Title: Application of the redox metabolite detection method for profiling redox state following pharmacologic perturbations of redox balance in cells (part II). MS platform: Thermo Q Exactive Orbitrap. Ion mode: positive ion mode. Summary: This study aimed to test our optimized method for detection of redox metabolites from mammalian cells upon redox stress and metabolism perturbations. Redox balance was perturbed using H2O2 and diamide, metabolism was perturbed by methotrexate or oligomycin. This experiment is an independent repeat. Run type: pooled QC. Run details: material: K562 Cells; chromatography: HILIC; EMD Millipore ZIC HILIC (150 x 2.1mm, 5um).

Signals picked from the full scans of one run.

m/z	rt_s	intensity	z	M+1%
372.065	849	4.5e4	-	-
204.226	849	4.4e4	-	-
117.091	849	4.2e4	-	-
135.080	849	4.0e4	-	-
148.172	849	3.1e4	-	-
185.117	849	3.0e4	-	-
84.044	849	2.9e4	-	-
254.092	851	1.5e5	-	-
70.065	851	1.3e5	-	-
119.085	851	1.1e5	-	-
241.064	851	1.1e5	-	-
710.076	851	8.9e4	-	-
709.788	851	8.9e4	-	-
295.077	851	8.7e4	-	-
317.046	851	7.7e4	-	-
325.046	851	7.6e4	-	-
213.074	851	6.3e4	-	-
259.062	851	6.2e4	-	-
146.159	851	5.9e4	-	-
235.047	851	5.6e4	-	-
89.060	851	5.0e4	-	-
113.107	851	4.9e4	-	-
106.086	851	4.7e4	-	-
197.153	851	4.5e4	-	-
200.184	851	4.5e4	-	-
213.065	851	4.5e4	-	-
261.242	851	4.4e4	-	-
319.029	851	4.3e4	-	-
144.138	851	4.0e4	-	-
277.179	851	4.0e4	-	-
218.186	851	3.7e4	-	-
275.090	851	3.7e4	-	-
377.020	851	3.5e4	-	-
361.023	851	3.5e4	-	-
239.078	851	3.5e4	-	-
333.024	851	3.4e4	-	-
121.076	851	3.3e4	-	-
313.075	851	3.2e4	-	-
256.175	851	2.6e4	-	-
371.211	853	1.9e5	-	-
259.075	853	1.1e5	-	-
175.058	853	8.9e4	-	-
157.108	853	7.8e4	-	-
276.074	853	7.3e4	-	-
175.105	853	6.4e4	-	-
393.181	853	5.7e4	-	-
339.028	853	5.2e4	-	-
415.175	853	5.1e4	-	-
371.199	853	4.4e4	-	-
235.056	853	3.6e4	-	-
124.040	853	3.6e4	-	-
275.175	853	3.4e4	-	-
368.195	853	3.2e4	-	-
341.011	853	3.1e4	-	-
198.097	853	3.0e4	-	-
317.059	855	1.3e5	-	-
212.084	855	6.9e4	-	-
339.041	855	6.7e4	-	-
235.097	855	5.6e4	-	-
198.127	855	5.5e4	-	-
175.092	855	4.7e4	-	-
231.076	855	4.5e4	-	-
384.402	855	4.2e4	-	-
582.271	855	4.0e4	-	-
112.087	855	3.8e4	-	-
355.005	855	3.7e4	-	-
275.040	855	3.6e4	-	-
130.086	855	3.6e4	-	-
170.117	855	3.4e4	-	-
147.171	855	3.4e4	-	-
210.196	855	3.2e4	-	-
175.180	858	8.9e4	-	-
213.094	858	5.4e4	-	-
295.064	858	5.0e4	-	-
227.175	858	4.1e4	-	-
181.030	858	4.0e4	-	-
532.383	858	3.9e4	-	-
73.064	858	2.8e4	-	-
447.346	860	4.2e4	-	-
226.159	860	3.5e4	-	-
169.086	860	3.0e4	-	-
146.170	862	4.5e4	-	-
207.174	862	3.5e4	-	-
183.101	862	3.3e4	-	-
140.971	862	3.0e4	-	-
195.138	862	2.6e4	-	-
212.032	862	2.5e4	-	-
175.130	864	5.7e4	-	-
257.152	864	5.0e4	-	-
100.076	864	4.1e4	-	-
448.362	864	3.9e4	-	-
198.123	864	3.3e4	-	-
158.081	864	2.8e4	-	-
664.459	864	2.8e4	-	-
488.357	864	2.6e4	-	-
90.091	866	5.8e4	-	-
124.041	866	5.6e4	-	-
74.060	866	4.4e4	-	-
84.044	866	4.0e4	-	-
185.117	866	3.5e4	-	-
273.959	866	3.0e4	-	-
710.075	869	5.5e4	-	-
250.188	869	4.1e4	-	-
177.957	869	3.8e4	-	-
236.112	869	3.2e4	-	-
445.119	869	3.2e4	-	-
156.138	869	3.1e4	-	-
159.065	869	3.0e4	-	-
238.143	869	2.8e4	-	-
215.157	869	2.7e4	-	-
357.282	869	2.6e4	-	-
204.087	869	2.6e4	-	-
274.056	871	4.0e4	-	-
176.923	871	3.9e4	-	-
212.164	871	3.4e4	-	-
612.181	871	3.3e4	-	-
111.117	871	2.9e4	-	-
415.210	873	2.7e4	-	-
220.887	873	2.6e4	-	-
709.933	875	5.3e4	-	-
212.105	875	5.1e4	-	-
178.035	875	3.3e4	-	-
206.066	875	3.0e4	-	-
207.159	875	3.0e4	-	-
532.383	875	2.9e4	-	-
201.159	875	2.9e4	-	-
145.170	875	2.7e4	-	-
109.101	875	2.6e4	-	-
125.038	877	6.3e4	-	-
236.897	877	4.7e4	-	-
193.133	877	3.9e4	-	-
194.154	877	3.9e4	-	-
257.929	877	3.4e4	-	-
186.149	877	3.2e4	-	-
285.182	877	2.9e4	-	-
341.269	877	2.6e4	-	-
113.115	877	2.6e4	-	-
146.159	879	5.4e4	-	-
257.153	879	5.2e4	-	-
238.897	879	4.8e4	-	-
178.122	879	4.5e4	-	-
193.143	879	4.1e4	-	-
98.984	879	3.5e4	-	-
384.402	879	3.1e4	-	-
203.955	879	2.9e4	-	-
121.039	879	2.8e4	-	-
550.216	879	2.7e4	-	-
276.179	879	2.6e4	-	-
709.789	882	4.9e4	-	-
198.112	882	3.8e4	-	-
211.169	884	4.5e4	-	-
611.182	884	4.3e4	-	-
262.906	884	3.8e4	-	-
170.117	884	3.2e4	-	-
233.174	884	3.2e4	-	-
300.201	884	3.0e4	-	-
223.180	884	2.9e4	-	-
185.153	884	2.9e4	-	-
189.134	886	1.1e5	-	-
119.085	886	1.1e5	-	-
142.122	886	3.5e4	-	-
184.181	886	2.9e4	-	-
100.076	886	2.8e4	-	-
141.138	886	2.7e4	-	-
200.164	886	2.7e4	-	-
222.920	888	8.5e4	-	-
310.309	888	4.0e4	-	-
180.102	888	3.4e4	-	-
193.158	888	3.0e4	-	-
304.175	888	3.0e4	-	-
367.295	888	2.8e4	-	-
120.023	888	2.6e4	-	-
101.060	890	3.9e4	-	-
144.175	890	2.9e4	-	-
146.172	893	4.7e4	-	-
219.989	893	4.3e4	-	-
259.962	893	4.1e4	-	-
261.120	893	3.6e4	-	-
260.879	893	3.6e4	-	-
415.210	893	3.4e4	-	-
274.910	893	2.6e4	-	-
223.954	895	8.0e4	-	-
220.925	895	4.2e4	-	-
188.941	895	3.8e4	-	-
197.153	895	3.7e4	-	-
203.955	895	2.9e4	-	-
113.060	895	2.9e4	-	-
124.041	897	5.5e4	-	-
212.084	897	4.6e4	-	-
128.107	897	4.0e4	-	-
314.146	897	2.7e4	-	-
154.948	899	7.0e4	-	-
198.905	899	6.7e4	-	-
464.143	899	3.9e4	-	-
203.993	899	3.4e4	-	-
225.020	899	3.3e4	-	-
576.409	899	3.0e4	-	-
214.180	899	2.9e4	-	-
123.091	899	2.6e4	-	-
274.943	901	4.0e4	-	-
532.383	901	3.4e4	-	-
101.060	901	3.3e4	-	-
223.063	904	3.7e4	-	-
274.056	904	3.6e4	-	-
139.075	904	2.6e4	-	-
236.164	906	2.9e4	-	-
169.086	906	2.6e4	-	-
285.182	908	3.6e4	-	-
170.117	908	3.2e4	-	-
233.967	908	2.9e4	-	-
240.918	908	2.8e4	-	-
180.102	908	2.6e4	-	-
709.789	910	6.4e4	-	-
244.934	910	3.7e4	-	-
261.242	910	3.4e4	-	-
183.138	910	3.1e4	-	-
178.035	910	2.9e4	-	-
120.023	910	2.8e4	-	-
145.170	910	2.6e4	-	-
162.929	912	1.6e5	-	-
146.171	912	4.8e4	-	-
185.117	912	3.5e4	-	-
174.992	912	3.3e4	-	-
280.104	912	3.1e4	-	-
685.201	912	3.0e4	-	-
195.088	912	2.7e4	-	-
709.933	914	6.5e4	-	-
261.945	914	3.7e4	-	-
277.179	914	3.2e4	-	-
102.013	914	2.7e4	-	-
582.271	914	2.6e4	-	-
155.982	917	5.1e4	-	-
113.107	917	3.7e4	-	-
156.138	917	2.8e4	-	-
158.913	917	2.7e4	-	-
113.060	917	2.7e4	-	-
217.107	917	2.6e4	-	-
187.944	919	3.5e4	-	-
620.434	919	3.2e4	-	-
332.998	919	3.0e4	-	-
256.165	919	2.6e4	-	-
135.080	921	2.9e4	-	-
201.159	921	2.8e4	-	-
119.085	923	1.1e5	-	-
710.076	923	6.1e4	-	-
146.159	923	5.9e4	-	-
239.932	923	4.6e4	-	-
214.180	923	3.8e4	-	-
227.175	923	3.8e4	-	-
576.409	923	3.8e4	-	-
226.159	923	3.6e4	-	-
280.162	923	3.5e4	-	-
261.120	923	3.5e4	-	-
106.086	923	3.4e4	-	-
357.282	923	3.4e4	-	-
178.035	923	3.3e4	-	-
464.143	923	3.2e4	-	-
233.174	923	2.9e4	-	-
275.090	923	2.7e4	-	-
144.174	923	2.7e4	-	-
278.202	925	7.2e4	-	-
257.153	925	4.7e4	-	-
153.050	925	4.4e4	-	-
132.065	925	4.1e4	-	-
358.233	925	4.0e4	-	-
213.094	925	4.0e4	-	-
224.164	925	4.0e4	-	-
174.992	925	4.0e4	-	-
256.263	925	3.4e4	-	-
170.117	925	3.1e4	-	-
488.357	925	3.1e4	-	-
127.112	925	2.7e4	-	-
145.170	925	2.7e4	-	-
89.107	925	2.6e4	-	-
312.227	925	2.6e4	-	-
244.902	928	5.5e4	-	-
265.179	928	4.0e4	-	-
260.880	928	3.1e4	-	-
89.060	928	2.7e4	-	-
146.160	930	4.6e4	-	-
300.201	930	3.2e4	-	-
373.097	930	2.8e4	-	-
121.039	930	2.8e4	-	-
240.918	930	2.8e4	-	-
200.164	932	3.5e4	-	-
221.017	932	3.2e4	-	-
362.897	932	3.1e4	-	-
263.146	934	3.2e4	-	-
207.159	934	3.2e4	-	-
244.934	934	3.0e4	-	-
181.031	936	5.6e4	-	-
399.249	936	3.5e4	-	-
262.143	936	3.1e4	-	-
274.910	936	3.0e4	-	-
612.179	936	2.8e4	-	-
113.060	936	2.6e4	-	-
260.997	936	2.6e4	-	-
709.933	939	4.4e4	-	-
200.938	939	4.3e4	-	-
365.206	939	4.1e4	-	-
684.200	939	3.7e4	-	-
550.217	939	3.5e4	-	-
275.175	939	3.4e4	-	-
262.906	939	3.1e4	-	-
261.242	939	2.8e4	-	-
193.158	939	2.7e4	-	-
252.159	939	2.7e4	-	-
84.044	939	2.5e4	-	-
197.008	941	5.6e4	-	-
114.955	941	4.5e4	-	-
176.923	941	4.3e4	-	-
277.179	941	3.4e4	-	-
181.122	941	3.1e4	-	-
158.081	941	2.8e4	-	-
182.928	941	2.7e4	-	-
758.218	941	2.6e4	-	-
127.075	943	4.1e4	-	-
253.179	943	3.8e4	-	-
308.885	943	3.6e4	-	-
238.143	943	3.5e4	-	-
344.227	943	3.3e4	-	-
260.879	943	3.2e4	-	-
178.035	943	3.0e4	-	-
170.117	943	2.8e4	-	-
138.055	943	2.8e4	-	-
415.210	943	2.7e4	-	-
174.001	945	3.6e4	-	-
185.153	945	3.6e4	-	-
304.175	945	2.8e4	-	-
236.112	947	3.1e4	-	-
194.154	947	2.8e4	-	-
122.006	950	9.3e4	-	-
180.102	950	3.3e4	-	-
89.107	950	3.1e4	-	-
156.138	950	3.0e4	-	-
111.117	950	2.8e4	-	-
275.090	950	2.8e4	-	-
261.242	952	3.3e4	-	-
180.964	952	3.0e4	-	-
124.041	954	5.7e4	-	-
230.174	954	3.1e4	-	-
280.983	954	2.6e4	-	-
119.085	956	1.0e5	-	-
219.195	956	5.4e4	-	-
198.123	956	2.9e4	-	-
225.020	956	2.6e4	-	-
211.107	958	3.7e4	-	-
169.086	958	3.6e4	-	-
253.179	958	3.5e4	-	-
206.066	958	3.3e4	-	-
100.076	958	3.0e4	-	-
195.088	958	2.9e4	-	-
89.060	958	2.7e4	-	-
157.086	958	2.6e4	-	-
184.181	958	2.6e4	-	-
90.091	960	4.1e4	-	-
198.962	960	4.1e4	-	-
257.153	960	3.8e4	-	-
219.989	960	3.2e4	-	-
136.076	960	3.1e4	-	-
685.200	960	2.8e4	-	-
187.945	963	3.3e4	-	-
448.362	965	3.6e4	-	-
142.122	965	3.5e4	-	-
181.122	965	3.2e4	-	-
144.175	965	2.8e4	-	-
532.383	965	2.8e4	-	-
119.039	965	2.8e4	-	-
139.018	967	7.5e4	-	-
212.105	967	5.1e4	-	-
372.065	967	3.7e4	-	-
358.233	967	3.7e4	-	-
183.138	967	3.3e4	-	-
244.934	967	3.1e4	-	-
193.133	967	3.0e4	-	-
257.929	967	3.0e4	-	-
111.055	967	2.6e4	-	-
209.153	969	4.6e4	-	-
227.175	969	3.6e4	-	-
130.086	969	2.9e4	-	-
213.094	971	4.7e4	-	-
212.164	971	3.8e4	-	-
198.127	971	3.2e4	-	-
226.159	971	3.2e4	-	-
256.165	971	3.0e4	-	-
185.117	971	2.9e4	-	-
445.119	974	3.3e4	-	-
138.055	974	3.0e4	-	-
106.086	974	2.8e4	-	-
261.945	974	2.7e4	-	-
215.094	974	2.7e4	-	-
215.157	976	3.2e4	-	-
220.925	976	3.0e4	-	-
357.282	976	2.8e4	-	-
220.919	978	9.0e4	-	-
197.153	978	4.1e4	-	-
758.218	978	3.7e4	-	-
100.076	978	3.3e4	-	-
124.041	980	5.3e4	-	-
259.962	980	3.9e4	-	-
